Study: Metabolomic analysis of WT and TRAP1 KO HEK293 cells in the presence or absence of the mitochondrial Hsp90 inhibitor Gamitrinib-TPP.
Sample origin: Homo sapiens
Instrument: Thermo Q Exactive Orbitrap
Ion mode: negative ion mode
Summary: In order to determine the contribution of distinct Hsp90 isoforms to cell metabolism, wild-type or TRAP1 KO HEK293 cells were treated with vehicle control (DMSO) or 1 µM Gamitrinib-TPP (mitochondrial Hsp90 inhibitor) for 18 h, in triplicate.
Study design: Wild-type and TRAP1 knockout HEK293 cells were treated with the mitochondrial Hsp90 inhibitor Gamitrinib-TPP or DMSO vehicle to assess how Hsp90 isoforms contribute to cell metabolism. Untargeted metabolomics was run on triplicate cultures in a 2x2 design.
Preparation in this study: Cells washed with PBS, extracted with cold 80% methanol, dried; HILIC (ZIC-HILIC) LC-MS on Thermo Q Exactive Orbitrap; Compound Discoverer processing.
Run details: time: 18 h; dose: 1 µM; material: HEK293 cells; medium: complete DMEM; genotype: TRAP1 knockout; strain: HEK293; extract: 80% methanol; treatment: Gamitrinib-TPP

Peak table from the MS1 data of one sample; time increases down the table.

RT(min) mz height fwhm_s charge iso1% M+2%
14.79 240.977 1.3e5 18 - - -
14.79 253.914 8.4e4 21 - - -
14.79 535.085 8.2e4 14 2 46 -
14.79 350.890 6.6e4 18 - - -
14.79 119.025 4.8e4 150 - - -
14.79 314.871 4.3e4 16 - - -
14.79 217.948 2.7e4 11 - - -
14.79 156.013 2.5e4 18 - - -
14.79 129.970 2.3e4 109 - - -
14.81 281.972 3.0e5 18 2 23 -
14.81 386.095 1.0e5 25 2 30 -
14.81 602.923 8.7e4 17 - - -
14.81 300.950 5.9e4 20 - - -
14.81 135.020 3.6e4 205 - - -
14.81 233.155 3.4e4 254 - - -
14.81 248.973 2.6e4 8 - - -
14.84 271.925 1.8e5 24 - - -
14.84 272.922 1.7e5 26 - - -
14.84 330.892 1.6e5 25 1 18 -
14.84 564.955 1.4e5 18 1 22 18
14.84 624.907 4.9e4 17 - - -
14.84 291.990 4.3e4 11 - - -
14.84 91.030 4.0e4 129 - - -
14.84 408.869 2.5e4 13 - - -
14.86 504.944 2.1e5 18 - - -
14.86 426.879 8.1e4 24 - - -
14.86 403.999 5.5e4 16 - - -
14.86 282.972 4.3e4 14 - - -
14.86 586.937 3.7e4 17 - - -
14.86 103.004 3.1e4 80 - - -
14.86 542.929 2.8e4 9 - - -
14.86 119.039 2.6e4 8 - - -
14.86 128.040 2.4e4 29 - - -
14.88 275.018 1.1e5 18 - - -
14.88 168.982 6.1e4 22 - - -
14.88 336.016 5.7e4 16 - - -
14.88 646.890 3.5e4 20 - - -
14.88 96.973 3.1e4 24 - - -
14.90 526.926 8.0e4 17 - - -
14.90 354.062 7.5e4 13 - - -
14.90 139.938 3.1e4 12 - - -
14.90 334.880 3.0e4 20 - - -
14.90 228.052 2.6e4 8 - - -
14.92 200.986 2.4e5 20 - - -
14.92 137.941 2.1e5 14 - - -
14.92 254.991 2.0e5 13 - - -
14.92 246.062 1.1e5 11 - - -
14.92 236.903 7.1e4 22 - - -
14.92 278.921 6.7e4 80 - - -
14.92 338.887 4.3e4 14 - - -
14.92 260.910 4.3e4 92 - - -
14.92 110.940 4.0e4 24 - - -
14.92 203.056 3.8e4 60 - - -
14.92 288.959 3.5e4 12 - - -
14.92 366.937 3.3e4 11 - - -
14.92 392.857 3.2e4 5 - - -
14.92 350.909 2.8e4 8 - - -
14.92 155.035 2.6e4 38 - - -
14.95 314.880 2.8e5 14 - - -
14.95 176.944 1.5e5 83 - - -
14.95 390.869 1.3e5 16 - - -
14.95 269.942 1.0e5 13 - - -
14.95 374.846 5.8e4 13 - - -
14.95 356.898 5.3e4 76 - - -
14.95 427.890 3.2e4 9 - - -
14.95 255.913 3.1e4 20 - - -
14.95 340.931 2.9e4 5 - - -
14.95 256.910 2.3e4 11 - - -
14.97 175.947 2.5e5 83 - - -
14.97 437.142 9.8e4 11 - - -
14.97 162.956 3.7e4 13 - - -
14.97 136.965 3.7e4 17 - - -
14.97 409.879 3.1e4 7 - - -
14.97 504.868 2.8e4 7 - - -
14.97 202.943 2.4e4 12 - - -
14.99 315.880 2.9e4 12 - - -
15.01 141.011 4.1e4 173 - - -
15.01 140.047 2.4e4 26 - - -
15.03 290.968 1.0e5 14 - - -
15.03 164.036 2.7e4 26 - - -
15.03 325.071 2.5e4 8 - - -
15.06 563.970 4.2e4 18 - - -
15.06 163.040 3.6e4 171 - - -
15.08 503.960 8.6e4 20 - - -
15.08 363.035 6.8e4 13 - - -
15.08 300.458 3.9e4 16 - - -
15.08 282.480 3.1e4 18 - - -
15.08 228.018 2.9e4 10 - - -
15.10 281.480 2.7e5 20 2 24 -
15.10 456.846 3.4e4 54 - - -
15.10 525.942 3.2e4 17 - - -
15.10 152.047 2.8e4 34 - - -
15.12 191.011 2.4e5 25 - - -
15.12 402.011 1.4e5 18 - - -
15.12 502.929 5.9e4 34 - - -
15.12 601.940 3.3e4 14 - - -
15.12 352.861 2.8e4 38 - - -
15.14 273.011 9.8e4 22 - - -
15.14 251.470 4.9e4 18 - - -
15.14 168.999 2.8e4 17 - - -
